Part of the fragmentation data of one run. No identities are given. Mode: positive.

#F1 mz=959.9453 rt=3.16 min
mz_array = { 302.1067, 332.1609, 363.1347, 373.9744, 377.8762, 467.9655, 497.1393, 548.1532, 558.1323, 632.9119, 654.7677, 665.3392, 673.5907, 676.2352, 774.9324, 778.2599, 803.4286, 824.2901, 825.9745, 904.1840, 958.0181, 958.0782 };
intensity_array = { 679, 587, 651, 496, 523, 468, 606, 780, 468, 477, 587, 945, 963, 514, 504, 807, 578, 725, 486, 1000, 688, 477 };

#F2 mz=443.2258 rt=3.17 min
mz_array = { 89.0585, 166.9772, 179.0683, 215.1352, 218.0432, 251.9940, 254.8736, 278.1234, 279.8907, 304.1696, 350.1927, 353.1966, 353.8904, 364.1054, 385.1207, 397.8922, 404.7108, 423.7032, 432.2450, 432.7410, 440.2259, 440.7223 };
intensity_array = { 724, 485, 521, 491, 534, 570, 472, 577, 589, 479, 546, 491, 595, 779, 485, 675, 693, 706, 1000, 479, 994, 736 };

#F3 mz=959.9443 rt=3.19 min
mz_array = { 195.0996, 217.0729, 322.9273, 377.1973, 411.1316, 434.4309, 471.0122, 495.1366, 521.2979, 686.4615, 693.9471, 694.3066, 731.0454, 758.8362, 760.3590, 774.4644, 831.1776, 857.2006, 868.7751, 870.6271, 956.8783, 958.0070 };
intensity_array = { 459, 387, 335, 315, 283, 397, 304, 387, 320, 289, 371, 299, 495, 299, 315, 382, 335, 407, 304, 531, 335, 1000 };

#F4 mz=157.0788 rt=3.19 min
mz_array = { 101.0588 };
intensity_array = { 1000 };

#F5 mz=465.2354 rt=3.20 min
mz_array = { 133.0830, 137.0931, 177.1133, 267.1539, 313.1749, 318.8549, 333.2591, 343.1727, 349.1838, 357.7025, 371.2374, 393.2075, 394.2110, 405.2068, 426.1395, 437.2469, 449.2430, 454.2605, 454.7645, 462.2342, 462.7421, 463.2438 };
intensity_array = { 322, 145, 213, 130, 137, 126, 141, 175, 220, 155, 130, 194, 140, 146, 171, 181, 148, 1000, 231, 453, 332, 174 };

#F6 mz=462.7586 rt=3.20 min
mz_array = { 89.0589, 133.0828, 144.0751, 177.1112, 218.1244, 233.0611, 305.1520, 332.7849, 349.1823, 357.7054, 370.8796, 388.8980, 393.2067, 394.2188, 418.8615, 437.2398, 439.2359, 440.2458, 442.8501, 444.2889, 454.2601, 454.7513 };
intensity_array = { 701, 1000, 828, 751, 357, 484, 452, 369, 809, 459, 494, 398, 707, 379, 385, 462, 350, 404, 440, 389, 943, 401 };

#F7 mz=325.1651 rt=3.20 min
mz_array = { 89.0561, 99.0433, 103.0738, 127.0404, 133.0943, 147.1046, 171.0553, 183.1211, 194.8997, 199.1228, 205.0908, 208.0534, 230.9325, 236.0482, 239.1335, 239.1491, 263.1038, 291.8975, 307.1459, 315.1787, 323.1615, 323.6582 };
intensity_array = { 852, 935, 695, 759, 926, 778, 852, 704, 732, 759, 713, 695, 787, 1000, 982, 889, 843, 750, 704, 880, 768, 871 };

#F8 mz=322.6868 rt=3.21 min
mz_array = { 103.0753, 163.9489, 167.0201, 177.1131, 188.0954, 189.0399, 193.1889, 196.9162, 233.0723, 237.0288, 237.0800, 240.1144, 242.9070, 253.1631, 260.9945, 263.1623, 263.9153, 266.0647, 275.1255, 284.1889, 300.1526, 303.1189 };
intensity_array = { 507, 481, 643, 416, 767, 948, 481, 526, 435, 552, 637, 539, 649, 377, 468, 435, 442, 916, 637, 344, 1000, 292 };

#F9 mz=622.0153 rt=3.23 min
mz_array = { 133.0853, 177.1119, 243.9409, 268.9243, 269.9372, 271.9290, 288.9402, 289.9415, 309.9469, 323.1593, 331.9543, 353.9514, 367.2326, 415.9629, 476.0018, 477.9881, 509.9507, 540.0065, 558.0168, 575.7749, 605.3591, 619.3565 };
intensity_array = { 443, 417, 598, 399, 425, 420, 510, 425, 676, 361, 670, 586, 367, 499, 382, 650, 422, 1000, 650, 364, 632, 388 };

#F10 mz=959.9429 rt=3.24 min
mz_array = { 151.0770, 201.1274, 248.0876, 284.8889, 381.1513, 462.0235, 464.9238, 507.5015, 541.1481, 648.1942, 714.2388, 724.6661, 732.7924, 744.8503, 784.5515, 795.8116, 821.9099, 827.6343, 860.4153, 957.2908, 958.0148, 959.9562 };
intensity_array = { 87, 132, 57, 103, 73, 88, 60, 87, 62, 76, 73, 96, 59, 100, 57, 61, 80, 74, 83, 65, 115, 1000 };

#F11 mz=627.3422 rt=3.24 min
mz_array = { 234.8664, 241.1235, 249.0614, 250.0279, 284.8518, 321.1501, 323.1191, 435.9338, 444.4544, 451.9090, 463.2701, 472.8243, 519.1370, 520.0823, 563.9427, 564.9545, 566.3555, 590.7740, 601.1993, 620.9455, 624.0407, 627.3511 };
intensity_array = { 189, 191, 311, 226, 224, 172, 236, 292, 330, 222, 281, 189, 172, 144, 219, 146, 189, 231, 224, 149, 156, 1000 };

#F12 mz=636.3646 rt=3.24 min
mz_array = { 89.0599, 182.0597, 213.1544, 221.1376, 229.1229, 261.1353, 329.1462, 341.1799, 360.2421, 361.4465, 367.2087, 455.2676, 525.2975, 531.2950, 540.9144, 542.6119, 546.1324, 559.2921, 562.7952, 602.2507, 608.3270, 634.2695 };
intensity_array = { 932, 602, 651, 777, 874, 660, 728, 583, 874, 573, 651, 612, 651, 709, 1000, 855, 709, 563, 563, 651, 534, 583 };

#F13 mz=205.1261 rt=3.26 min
mz_array = { 89.1268, 93.0676, 105.0368, 134.9429, 146.9568, 151.9877, 178.1168, 185.0979, 185.9162, 188.9701 };
intensity_array = { 94, 406, 366, 188, 381, 356, 1000, 431, 441, 312 };

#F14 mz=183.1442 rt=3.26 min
mz_array = { 89.9379, 100.0750, 119.0618, 130.9998, 146.9732, 156.1386, 157.1459, 159.9670, 161.0951, 165.0039, 166.0002, 172.9895, 174.9852, 183.1475 };
intensity_array = { 127, 110, 43, 66, 61, 1000, 141, 133, 103, 108, 115, 148, 98, 663 };

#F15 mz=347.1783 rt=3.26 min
mz_array = { 89.0658, 103.0715, 133.0658, 133.0834, 134.0830, 137.0592, 166.0903, 167.0726, 178.1170, 181.0500, 191.1334, 229.1031, 283.1808, 303.0347, 307.6805, 314.6838, 322.2426, 326.1952, 327.1679, 328.0324, 336.6952, 345.1566 };
intensity_array = { 470, 474, 349, 526, 465, 1000, 517, 375, 418, 612, 698, 366, 345, 336, 388, 392, 409, 349, 435, 599, 310, 358 };

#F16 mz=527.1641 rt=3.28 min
mz_array = { 181.0487, 182.0533, 185.0797, 199.0574, 325.0893, 343.1034, 344.1046 };
intensity_array = { 1000, 97, 213, 116, 59, 194, 33 };

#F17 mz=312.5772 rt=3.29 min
mz_array = { 109.0244, 109.0616, 111.0414, 160.9857, 181.0490, 182.0511, 187.0468, 202.0623, 203.1245, 219.0167, 232.9293, 237.0266, 242.9113, 256.1425, 279.0102, 280.0186, 283.0313, 285.0728, 295.0432, 301.0746, 302.0785, 311.0437 };
intensity_array = { 47, 65, 61, 64, 1000, 83, 51, 47, 52, 71, 55, 48, 53, 85, 52, 75, 58, 180, 140, 591, 57, 48 };

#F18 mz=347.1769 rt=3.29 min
mz_array = { 124.1213, 130.0549, 135.0892, 157.1137, 181.0549, 218.9164, 233.0710, 260.1445, 276.9016, 289.0513, 289.9459, 291.0919, 296.8249, 302.8916, 306.0373, 309.1477, 327.8758, 329.1006, 331.1306, 336.7092, 344.7294, 345.1453 };
intensity_array = { 432, 685, 623, 432, 475, 562, 864, 451, 426, 475, 642, 426, 432, 531, 568, 463, 580, 1000, 815, 611, 784, 512 };

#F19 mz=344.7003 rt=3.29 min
mz_array = { 103.0752, 127.1080, 133.0837, 170.0849, 183.1159, 184.0830, 194.0165, 201.0073, 215.0208, 233.0785, 235.1942, 244.9846, 254.0102, 284.2698, 303.0181, 324.9865, 325.0808, 331.1513, 331.9318, 336.1959, 336.6799, 343.1727 };
intensity_array = { 663, 468, 987, 494, 448, 818, 624, 500, 480, 532, 448, 922, 474, 663, 610, 461, 883, 539, 630, 1000, 591, 793 };

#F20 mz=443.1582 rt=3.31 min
mz_array = { 117.0875, 133.0820, 151.0959, 175.0945, 177.1074, 181.0489, 191.0315, 221.0608, 225.1113, 233.0787, 233.1633, 234.0815, 235.0811, 240.0713, 249.1563, 331.1410, 338.8855, 349.0282, 387.9170, 390.0456, 395.1001, 426.9384 };
intensity_array = { 130, 152, 118, 112, 94, 106, 122, 88, 94, 1000, 97, 219, 88, 124, 154, 113, 130, 125, 133, 163, 93, 96 };

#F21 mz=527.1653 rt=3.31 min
mz_array = { 89.0582, 177.1164, 181.0461, 185.0782, 199.0643, 218.0977, 256.8915, 269.1459, 283.1520, 299.8589, 343.1026, 364.0022, 367.3432, 379.2089, 421.2310, 442.0086, 470.7354, 480.5030, 481.2672, 507.4999, 520.2922, 520.8137 };
intensity_array = { 272, 272, 1000, 411, 361, 355, 367, 272, 264, 250, 375, 281, 325, 278, 244, 311, 258, 244, 300, 417, 539, 411 };

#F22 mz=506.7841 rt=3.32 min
mz_array = { 89.0588, 133.0880, 177.1143, 186.0814, 209.0380, 221.1310, 223.1492, 227.0999, 255.1034, 265.1602, 327.1959, 347.1600, 361.3557, 388.8802, 389.1345, 395.1065, 413.1455, 417.8365, 449.9106, 489.6770, 490.2227, 498.7689 };
intensity_array = { 1000, 817, 316, 302, 414, 333, 309, 309, 456, 351, 319, 333, 344, 488, 400, 312, 383, 509, 298, 411, 337, 365 };

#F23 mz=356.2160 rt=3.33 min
mz_array = { 89.0576, 90.0617, 103.0750, 124.0812, 131.0709, 133.0862, 147.1015, 148.1027, 151.0821, 155.1006, 177.1125, 178.1166, 191.1236, 209.1469, 220.0594, 221.1407, 239.1469, 265.1723, 283.1753, 297.1898, 323.2080, 353.2133 };
intensity_array = { 522, 88, 1000, 62, 75, 665, 240, 59, 62, 55, 170, 189, 81, 59, 57, 198, 68, 53, 136, 93, 55, 60 };

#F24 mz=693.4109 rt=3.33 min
mz_array = { 99.0382, 103.0735, 147.1011, 148.1048, 153.0516, 165.1110, 177.1113, 191.1252, 327.2188, 341.2181, 355.2412, 393.2867, 413.2754, 441.2764, 446.0939, 487.8008, 502.1884, 529.3176, 546.6546, 600.1407, 670.3609, 674.9004 };
intensity_array = { 264, 1000, 781, 476, 223, 182, 317, 230, 193, 322, 188, 186, 177, 320, 191, 198, 172, 207, 175, 184, 211, 209 };

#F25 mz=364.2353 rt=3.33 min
mz_array = { 89.0562, 103.0759, 133.0831, 147.1008, 160.0895, 177.1160, 188.1041, 196.0840, 197.0531, 197.1365, 207.0586, 218.0927, 225.1047, 243.0359, 243.1621, 251.0840, 259.0875, 271.1812, 291.1171, 344.6873, 358.2082, 364.2339 };
intensity_array = { 759, 1000, 909, 697, 319, 441, 303, 344, 303, 250, 253, 341, 759, 259, 341, 300, 266, 244, 303, 331, 359, 781 };

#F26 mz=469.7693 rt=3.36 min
mz_array = { 89.0573, 131.0677, 133.0858, 175.0941, 177.1109, 205.1258, 210.1139, 276.1566, 283.1613, 313.8770, 320.8765, 329.1534, 354.8961, 367.8647, 375.1955, 391.1618, 392.8794, 411.2342, 428.1418, 450.4787, 461.2520, 467.2675 };
intensity_array = { 1000, 520, 680, 533, 620, 547, 513, 553, 560, 580, 640, 860, 807, 600, 513, 646, 773, 660, 760, 600, 694, 940 };

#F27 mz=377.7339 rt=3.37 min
mz_array = { 87.0394, 89.0606, 102.0641, 103.0746, 131.0733, 133.0843, 134.0897, 146.0922, 147.1024, 155.0978, 173.0938, 177.1110, 178.1163, 199.1225, 221.1378, 243.1439, 253.1615, 283.1711, 300.8665, 327.2090, 361.0353, 369.2274 };
intensity_array = { 110, 275, 105, 985, 132, 1000, 76, 72, 388, 134, 90, 940, 183, 210, 218, 76, 90, 116, 84, 105, 73, 94 };

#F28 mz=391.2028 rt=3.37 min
mz_array = { 89.0590, 98.0723, 103.0743, 133.0807, 160.0869, 181.0806, 187.0297, 195.1053, 229.1033, 252.0904, 277.0922, 283.1850, 284.1764, 298.1711, 331.3925, 356.8875, 366.6947, 380.2190, 388.7096, 388.8951, 389.2171, 389.3128 };
intensity_array = { 697, 370, 716, 463, 290, 370, 352, 315, 312, 358, 321, 299, 306, 293, 330, 370, 401, 1000, 744, 299, 756, 287 };

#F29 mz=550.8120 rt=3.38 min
mz_array = { 89.0579, 109.0263, 133.0832, 147.0440, 161.0938, 177.1137, 178.1141, 189.0436, 251.0675, 282.1493, 371.9022, 378.3698, 393.2061, 420.7560, 445.2424, 505.2998, 528.2736, 531.3270, 539.8371, 542.3170, 543.3065, 548.8703 };
intensity_array = { 385, 217, 698, 251, 239, 278, 288, 213, 189, 181, 193, 227, 268, 221, 245, 177, 197, 219, 290, 1000, 345, 452 };

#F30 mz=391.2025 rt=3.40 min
mz_array = { 89.0575, 103.0768, 125.0582, 147.0995, 149.0130, 149.0304, 151.0833, 188.1046, 189.0496, 214.1147, 223.0998, 230.0093, 254.0568, 292.9018, 303.1117, 315.1104, 316.8468, 333.0563, 345.1611, 380.2234, 380.7098, 389.2097 };
intensity_array = { 379, 762, 525, 507, 461, 584, 425, 383, 475, 566, 443, 497, 447, 374, 594, 497, 443, 493, 415, 1000, 443, 849 };

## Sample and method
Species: Homo sapiens
MS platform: maXis
Study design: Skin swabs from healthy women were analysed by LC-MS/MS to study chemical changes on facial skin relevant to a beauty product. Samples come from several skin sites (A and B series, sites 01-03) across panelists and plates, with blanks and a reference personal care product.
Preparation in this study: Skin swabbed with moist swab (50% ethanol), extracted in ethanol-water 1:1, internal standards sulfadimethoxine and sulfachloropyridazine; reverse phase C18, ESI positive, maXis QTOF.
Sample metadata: clinical group: healthy; material: facial skin swab; extract: ethanol-water 1:1; method: C18 reverse phase, ESI positive, maXis
Data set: Shiseido skin samples
Tags: skin, beauty products
